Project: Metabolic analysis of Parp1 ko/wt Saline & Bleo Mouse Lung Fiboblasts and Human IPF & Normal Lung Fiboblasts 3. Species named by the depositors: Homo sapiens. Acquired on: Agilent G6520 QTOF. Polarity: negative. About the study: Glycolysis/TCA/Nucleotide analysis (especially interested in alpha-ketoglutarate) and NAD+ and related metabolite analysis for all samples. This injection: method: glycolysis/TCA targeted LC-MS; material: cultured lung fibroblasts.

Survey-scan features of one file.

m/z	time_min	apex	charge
897.018	30.42	1.4e3	-
263.052	30.44	1.5e3	-
253.214	30.46	1.2e3	-
232.924	30.51	2.2e3	-
248.044	30.51	1.5e3	-
258.920	30.52	1.4e3	-
208.071	30.57	1.4e3	-
121.031	30.66	1.2e3	-
227.203	30.71	1.4e3	-
253.217	30.76	1.3e3	-
171.139	30.79	1.4e3	-
115.076	30.81	1.4e3	-
248.043	30.84	1.4e3	-
143.107	30.87	1.6e3	-
258.920	30.91	1.6e3	-
299.003	30.96	1.3e3	-
805.984	31.09	1.3e5	1
1040.038	31.09	6.0e4	1
896.016	31.09	9.1e3	1
827.985	31.09	5.3e3	-
785.977	31.09	5.0e3	-
581.957	31.09	3.7e3	-
151.055	31.09	2.2e3	-
941.003	31.09	2.1e3	-
715.972	31.09	1.7e3	-
693.970	31.09	1.6e3	-
796.021	31.09	1.3e3	-
286.910	31.14	1.3e3	-
143.104	31.41	1.5e3	-
176.044	31.52	2.0e3	-
157.125	31.59	1.8e3	-
136.891	31.67	1.5e3	-
248.041	31.67	1.5e3	-
235.182	31.71	1.3e3	-
983.992	31.87	1.8e3	1
253.216	31.91	1.3e3	-
171.137	31.92	1.8e3	-
235.179	31.92	1.3e3	-
208.071	32.04	1.5e3	-
154.945	32.41	1.9e3	-
208.068	32.47	1.3e3	-
194.905	32.56	2.0e3	-
263.052	32.59	1.3e3	-
116.972	32.62	1.4e3	-
258.921	32.77	1.5e3	-
785.974	33.15	1.7e3	-
305.020	33.15	1.3e3	-
274.051	33.25	1.4e3	-
208.072	33.27	1.4e3	-
263.053	33.27	1.3e3	-
194.905	33.39	2.0e3	-
258.920	33.62	1.4e3	-
248.042	33.65	1.6e3	-
208.071	33.74	1.4e3	-
176.988	33.97	1.3e3	-
115.077	34.02	1.4e3	-
232.924	34.44	1.6e3	-
232.922	34.59	1.4e3	-
194.906	34.74	1.4e3	-
897.019	34.82	1.9e3	-
